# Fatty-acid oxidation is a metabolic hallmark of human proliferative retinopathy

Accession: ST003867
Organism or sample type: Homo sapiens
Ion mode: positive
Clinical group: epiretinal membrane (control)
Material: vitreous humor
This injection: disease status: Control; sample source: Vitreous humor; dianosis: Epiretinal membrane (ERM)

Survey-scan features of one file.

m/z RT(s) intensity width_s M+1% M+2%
170.027 21 1.2e6 2 - -
214.004 21 1.1e5 4 - -
100.112 22 1.4e6 3 - -
116.107 22 5.0e5 2 - -
146.980 22 2.1e5 6 - -
90.977 22 1.5e5 2 - -
118.065 23 7.4e5 5 - -
144.982 23 4.0e5 7 - -
133.982 23 1.0e5 4 - -
216.923 23 8.0e4 2 - -
124.087 23 8.4e5 9 - -
157.084 23 3.2e5 4 - -
250.178 23 1.8e5 6 - -
184.986 23 1.2e5 12 - -
107.967 23 1.1e5 12 - -
135.101 24 8.9e5 21 6 -
163.133 24 8.9e5 55 - -
141.959 24 1.7e5 9 - -
114.091 25 1.6e6 6 - -
142.123 25 1.1e5 72 - -
89.071 26 1.7e5 72 - -
130.086 27 1.5e5 53 - -
118.065 29 5.6e5 5 - -
167.013 29 1.6e5 8 - -
182.985 29 3.4e5 9 5 -
125.986 29 1.8e5 9 - -
217.107 30 1.2e6 3 - -
123.092 31 5.6e5 10 - -
83.060 32 1.0e6 12 - -
140.107 33 1.1e6 12 - -
217.107 33 1.4e6 55 - -
173.081 33 1.5e5 54 14 -
114.091 34 1.4e6 5 - -
214.084 34 8.5e4 9 - -
234.134 37 9.0e4 72 - -
114.091 39 1.3e6 3 - -
124.087 41 1.5e6 14 - -
140.107 41 1.3e6 14 - -
85.076 41 4.2e5 3 - -
110.071 41 1.0e5 3 - -
83.060 42 1.3e6 3 - -
82.053 42 3.1e5 5 - -
123.092 43 6.8e5 12 - -
158.154 43 5.0e5 24 - -
214.084 43 7.8e4 14 - -
223.988 44 7.8e5 15 - -
85.076 45 4.1e5 2 - -
223.988 46 7.8e5 3 - -
100.076 46 6.5e5 4 - -
239.089 46 8.7e4 35 - -
118.065 47 5.8e5 17 - -
85.076 49 3.3e5 2 - -
82.053 49 2.1e5 3 - -
110.071 49 1.6e5 2 - -
114.091 52 1.4e6 8 - -
140.107 52 1.3e6 5 - -
228.196 52 7.6e5 31 - -
83.060 52 1.5e6 14 - -
123.092 52 7.2e5 15 - -
82.052 52 2.3e5 3 - -
76.039 52 8.1e4 3 - -
122.071 53 7.8e4 7 - -
223.988 54 9.2e5 59 - -
140.107 54 1.3e6 7 - -
300.202 58 8.8e4 82 - -
82.052 59 3.0e5 4 - -
123.079 59 2.9e5 4 - -
85.076 59 3.4e5 5 - -
114.091 61 1.2e6 4 - -
118.065 61 6.0e5 18 - -
181.949 62 1.1e5 5 - -
140.107 63 1.3e6 6 - -
83.060 64 1.2e6 5 - -
215.978 65 1.5e5 7 - -
123.092 66 7.0e5 3 - -
214.084 66 8.9e4 15 - -
140.107 67 1.3e6 3 - -
250.988 67 1.1e5 12 - -
265.003 68 8.3e4 14 - -
123.079 69 2.6e5 10 - -
421.081 70 1.9e5 5 19 -
140.107 70 1.3e6 3 - -
110.071 71 1.5e5 3 - -
125.090 71 1.4e5 82 - -
214.085 72 8.6e4 7 - -
158.118 74 9.4e4 82 - -
256.227 74 8.1e4 66 20 -
82.053 74 3.0e5 4 - -
230.140 74 1.0e5 79 - -
83.060 75 1.4e6 3 - -
218.987 76 2.0e5 6 - -
140.107 76 1.3e6 5 - -
182.962 78 1.9e5 83 - -
156.954 79 1.2e5 5 - -
224.988 79 1.0e5 64 - -
168.077 79 8.2e4 70 - -
85.076 79 4.7e5 6 5 -
82.053 79 4.2e5 6 - -
123.079 79 3.6e5 3 - -
76.039 79 8.2e4 6 - -
214.085 80 8.6e4 9 - -
385.178 82 1.6e5 6 20 -
338.342 82 1.7e5 39 - -
141.110 82 1.2e5 80 - -
371.163 83 1.9e5 7 19 -
140.107 84 1.3e6 6 - -
452.395 85 9.3e4 8 19 -
139.050 85 8.3e4 62 - -
357.147 86 2.0e5 7 20 -
438.379 86 8.2e4 76 - -
214.084 86 8.0e4 8 - -
81.045 87 1.7e5 4 - -
82.053 87 4.8e5 3 - -
123.079 87 4.7e5 3 - -
110.071 87 1.8e5 4 - -
85.076 88 5.5e5 4 4 -
76.039 88 1.2e5 3 - -
217.107 89 9.8e5 6 - -
200.972 89 1.5e5 65 - -
123.079 91 3.8e5 2 - -
82.053 91 3.8e5 2 - -
399.123 91 9.1e4 4 24 -
307.096 93 1.6e5 3 17 -
792.708 94 1.5e5 5 52 -
794.723 95 2.1e5 6 51 -
796.740 95 1.4e5 5 57 17
766.692 95 1.3e5 5 51 -
782.724 95 1.3e5 5 50 -
780.708 95 1.2e5 6 52 -
768.708 95 1.1e5 6 62 -
754.692 95 7.9e4 5 51 -
646.525 95 1.8e5 5 38 -
674.557 95 1.1e5 4 47 -
684.614 95 1.0e5 5 59 -
772.274 95 8.4e4 5 65 45
607.566 95 8.3e4 4 42 -
656.582 96 1.6e5 5 39 -
551.503 96 8.2e4 8 46 -
369.351 96 1.6e6 6 27 4
758.222 96 2.7e5 5 62 46
367.336 96 1.7e5 5 27 -
684.203 97 6.6e5 5 59 39
624.236 97 2.0e5 4 48 31
698.255 97 1.2e5 5 62 -
628.551 97 1.1e5 5 49 -
123.079 97 9.7e5 4 - -
82.052 97 8.9e5 2 - -
776.232 97 6.9e5 4 72 47
647.459 97 5.1e5 4 49 14
515.413 97 4.8e5 5 32 -
564.429 97 3.1e5 4 33 -
532.439 97 2.7e5 5 31 -
81.045 97 2.4e5 6 - -
140.082 97 9.9e4 4 - -
600.520 97 8.8e4 6 35 -
122.071 97 8.7e4 6 - -
714.588 97 8.7e4 5 54 -
605.316 97 8.6e4 4 - -
685.436 97 8.1e4 5 - -
186.076 97 8.1e4 6 - -
708.511 98 3.6e5 4 49 14
220.178 98 3.4e5 4 - -
544.457 98 3.2e5 4 32 -
680.480 98 2.7e5 5 42 -
429.089 98 1.5e5 8 - -
73.827 98 1.4e5 3 - -
572.488 98 1.2e5 5 42 -
686.556 98 1.0e5 4 - -
101.071 98 9.3e4 5 - -
523.472 98 8.1e4 11 - -
700.572 98 7.9e4 5 60 -
702.213 98 9.7e5 4 60 38
516.426 98 5.0e5 4 36 -
666.368 98 3.5e5 4 35 -
73.715 98 3.4e5 4 - -
488.394 98 2.8e5 6 23 -
540.158 98 2.4e5 4 22 -
73.715 98 1.4e5 4 - -
607.391 98 1.3e5 5 50 -
482.405 98 1.1e5 80 - -
496.421 98 1.1e5 4 - -
643.292 98 1.0e5 4 - -
503.107 98 9.1e4 5 - -
163.112 98 8.6e4 6 - -
628.195 99 1.1e6 4 46 26
638.337 99 8.9e5 5 37 10
519.139 99 2.6e5 5 33 -
462.146 99 1.5e5 4 - -
72.702 99 9.4e4 3 - -
447.347 99 6.4e5 5 29 -
356.069 99 1.1e5 7 - -
468.389 99 1.1e5 4 - -
85.076 100 7.2e5 3 - -
372.100 100 5.6e5 5 - -
355.070 100 4.9e5 6 - -
554.176 100 4.7e5 4 46 24
110.071 100 2.8e5 2 - -
433.331 100 2.8e5 4 23 -
425.362 100 1.2e5 8 - -
581.243 100 8.5e4 3 - -
371.315 100 1.4e6 4 24 -
419.315 100 1.1e6 4 25 -
223.064 100 1.0e6 6 - -
682.363 100 4.1e5 4 40 -
70.810 100 4.0e5 4 - -
413.266 100 2.9e5 4 29 -
409.183 100 2.1e5 5 - -
436.342 100 1.9e5 4 - -
72.702 100 1.6e5 3 - -
70.810 100 1.6e5 4 - -
247.206 100 1.3e5 7 - -
70.922 100 9.8e4 3 - -
322.078 100 9.0e4 6 - -
147.065 100 8.4e4 4 - -
445.120 101 8.9e5 6 28 20
531.274 101 7.2e5 4 38 -
167.034 101 6.3e5 6 - -
297.082 101 4.9e5 5 - -
71.086 101 4.3e5 5 - -
113.132 101 2.8e5 4 - -
190.071 101 2.3e5 4 - -
659.287 101 2.2e5 5 - -
377.269 101 2.1e5 4 - -
431.179 101 1.8e5 4 37 -
224.063 101 1.4e5 6 - -
489.313 101 1.3e5 3 - -
474.379 101 1.3e5 6 - -
117.018 101 1.2e5 3 - -
281.051 101 1.2e5 6 - -
299.062 101 1.1e5 7 - -
429.240 101 9.9e4 3 - -
427.378 101 9.4e4 4 - -
405.300 101 9.0e4 3 - -
225.060 101 8.8e4 5 - -
385.235 101 8.3e4 3 - -
167.055 101 8.2e4 2 - -
377.229 101 8.6e5 4 16 -
247.133 101 3.0e5 5 - -
99.117 101 2.0e5 5 - -
463.131 101 1.5e5 3 - -
399.347 101 1.3e5 6 - -
298.082 101 1.2e5 3 - -
465.430 101 1.1e5 4 - -
437.435 101 1.1e5 4 - -
261.149 101 1.0e5 4 - -
548.301 101 9.6e4 3 - -
85.101 101 9.1e4 5 - -
356.279 101 9.0e4 5 - -
241.180 102 3.9e5 5 - -
473.318 102 2.4e5 5 29 -
332.279 102 2.1e5 4 - -
409.201 102 1.9e5 4 - -
213.076 102 1.1e5 3 - -
139.003 102 1.1e5 3 - -
481.425 102 1.1e5 4 - -
409.368 102 1.0e5 6 - -
229.143 102 9.8e4 3 - -
448.400 102 9.7e4 3 - -
341.305 102 8.8e4 9 - -
157.013 102 8.6e4 3 - -
403.233 102 1.6e6 4 21 -
420.332 102 1.1e6 5 24 -
329.159 102 7.8e5 4 17 -
259.190 102 6.6e5 7 18 -
123.080 102 6.2e5 4 - -
313.274 102 4.3e5 5 21 -
395.388 102 1.9e5 5 - -
273.097 102 1.8e5 4 - -
584.252 102 1.6e5 4 - -
423.383 102 1.5e5 5 - -
129.018 102 1.2e5 5 - -
490.374 102 1.1e5 4 - -
537.191 102 1.1e5 3 - -
217.034 102 1.0e5 2 - -
175.015 102 9.8e4 3 - -
459.266 102 9.6e4 3 - -
660.338 102 9.5e4 3 - -
398.232 103 1.2e6 4 25 -
361.222 103 5.8e5 5 19 -
788.287 103 4.0e5 4 49 -
353.341 103 3.4e5 4 - -
462.210 103 3.3e5 4 31 -
259.154 103 2.9e5 4 - -
439.378 103 1.5e5 5 - -
204.087 103 1.4e5 9 - -
632.437 103 1.0e5 3 - -
351.326 103 1.0e5 6 - -
618.421 103 9.5e4 3 - -
483.368 103 8.8e4 4 - -
251.047 103 1.3e6 4 11 -
171.138 103 9.0e5 6 11 -
287.222 103 4.7e5 5 - -
149.026 103 4.0e5 4 - -
304.248 103 3.7e5 5 - -
313.143 103 3.6e5 4 - -
321.240 103 2.8e5 3 - -
121.028 103 2.7e5 5 - -
293.175 103 2.7e5 12 - -
149.026 103 2.6e5 4 - -
285.242 103 2.5e5 6 - -
311.258 103 1.8e5 9 - -
389.269 103 1.5e5 4 - -
323.294 103 1.5e5 6 - -
253.252 103 1.4e5 5 - -
740.275 103 1.3e5 3 - -
393.336 103 1.2e5 5 - -
383.331 103 1.2e5 5 - -
345.257 103 1.2e5 4 - -
273.206 103 1.1e5 4 - -
469.388 103 1.1e5 2 - -
460.194 103 1.1e5 3 - -
267.268 103 1.1e5 8 - -
585.270 103 1.0e5 2 - -
324.217 103 1.0e5 4 - -
451.378 103 9.2e4 5 - -
463.414 103 9.1e4 4 - -
405.372 103 8.5e4 4 - -
391.357 103 8.1e4 6 - -
190.050 104 1.4e6 5 11 -
223.096 104 1.3e6 4 13 -
299.258 104 1.0e6 4 19 -
556.275 104 9.9e5 4 31 -
489.212 104 9.0e5 4 30 -
467.228 104 8.3e5 4 28 -
281.247 104 8.1e5 5 19 -
668.255 104 5.5e5 4 34 -
283.263 104 4.5e5 6 20 -
297.279 104 2.8e5 5 - -
337.143 104 2.1e5 3 - -
91.054 104 2.0e5 4 - -
317.115 104 1.9e5 5 - -
505.183 104 1.8e5 6 - -
381.336 104 1.8e5 6 - -
325.310 104 1.7e5 5 - -
369.125 104 1.4e5 3 - -
367.321 104 1.3e5 5 - -
604.405 104 1.3e5 2 - -
421.367 104 1.2e5 4 - -
409.331 104 1.1e5 4 - -
407.352 104 1.1e5 6 - -
353.305 104 1.1e5 5 - -
149.230 104 9.8e4 2 - -
239.237 104 9.5e4 7 - -
534.269 104 9.1e4 2 - -
437.362 104 8.7e4 5 - -
337.310 104 8.7e4 5 - -
133.086 104 8.2e4 9 - -
369.300 104 8.1e4 4 - -
343.154 104 9.9e5 4 22 -
311.294 104 5.7e5 5 33 -
301.141 104 4.6e5 5 - -
289.237 104 3.7e5 4 - -
475.297 104 3.3e5 3 - -
365.136 104 2.4e5 3 - -
546.233 104 2.2e5 4 - -
361.237 104 2.1e5 8 - -
596.234 104 2.0e5 4 - -
512.285 104 2.0e5 5 - -
511.194 104 2.0e5 4 - -
295.263 104 1.9e5 7 - -
360.180 104 1.8e5 4 - -
327.253 104 1.8e5 6 - -
441.321 104 1.6e5 4 - -
379.321 104 1.5e5 7 - -
407.315 104 1.4e5 5 - -
528.223 104 1.3e5 4 - -
349.310 104 1.3e5 5 - -
291.268 104 1.2e5 6 - -
590.390 104 1.1e5 3 - -
425.326 104 1.1e5 9 - -
414.227 104 1.1e5 3 - -
526.431 104 8.8e4 86 - -
423.347 104 8.6e4 5 - -
335.294 104 8.4e4 3 - -
500.249 104 8.3e4 3 - -
245.226 104 8.0e4 4 - -
123.080 105 9.9e5 3 - -
504.280 105 4.8e5 5 25 -
263.237 105 3.0e5 7 - -
339.289 105 2.9e5 5 - -
353.139 105 2.8e5 4 - -
265.144 105 2.4e5 16 - -
397.331 105 2.1e5 4 - -
553.390 105 2.0e5 3 - -
309.279 105 2.0e5 8 - -
351.289 105 1.3e5 6 - -
294.206 105 1.3e5 4 - -
427.305 105 1.1e5 4 - -
381.300 105 1.1e5 5 - -
257.190 105 9.2e4 7 - -
363.325 105 9.0e4 5 - -
317.268 105 9.0e4 3 - -
319.263 105 8.9e4 3 - -
321.166 106 1.2e6 4 15 12
116.053 106 1.2e6 7 - -
378.212 106 5.5e5 7 20 -
105.033 106 5.0e5 6 - -
253.216 106 4.9e5 6 16 23
327.078 106 4.4e5 4 - -
151.148 106 3.5e5 12 - -
